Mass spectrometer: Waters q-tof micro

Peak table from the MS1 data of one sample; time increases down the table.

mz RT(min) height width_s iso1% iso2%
776.575 3.52 3.5e3 5 - -
521.378 3.52 2.3e3 2 - -
690.507 3.52 1.6e3 3 - -
516.430 3.52 3.1e3 3 26 -
788.524 3.52 1.6e3 2 35 -
844.510 3.52 1.6e3 3 - -
772.549 3.52 2.6e3 3 - -
714.513 3.52 1.8e3 2 - -
738.544 3.52 1.5e3 4 - -
544.455 3.52 1.4e3 2 33 -
777.585 3.53 1.7e3 1 - -
783.569 3.53 1.4e3 3 - -
697.528 3.54 1.1e4 2 37 11
713.502 3.54 3.4e3 2 - -
736.561 3.54 2.2e3 1 50 -
812.526 3.54 1.2e4 3 59 21
818.500 3.54 2.1e3 3 - -
717.466 3.54 4.1e3 3 - -
834.504 3.54 1.6e3 2 - -
736.492 3.54 1.5e3 3 36 -
766.545 3.55 1.9e3 4 - -
751.524 3.55 1.4e3 2 - -
716.467 3.55 1.2e4 3 43 17
868.528 3.55 6.0e3 4 66 -
768.479 3.55 4.3e3 3 46 -
778.545 3.55 2.7e3 2 - -
764.568 3.55 2.1e3 4 - -
464.445 3.55 1.7e3 3 - -
834.582 3.55 1.4e3 3 - -
750.554 3.56 1.6e3 1 - -
717.526 3.56 3.0e3 4 - -
734.568 3.56 2.0e3 4 - -
920.539 3.56 2.0e3 4 - -
777.575 3.56 1.7e3 3 - -
738.501 3.56 1.5e3 4 - -
839.540 3.57 2.5e3 3 - -
828.542 3.57 1.6e3 2 - -
765.526 3.57 1.4e3 4 - -
716.523 3.57 7.2e3 5 - -
743.543 3.58 4.3e3 7 26 -
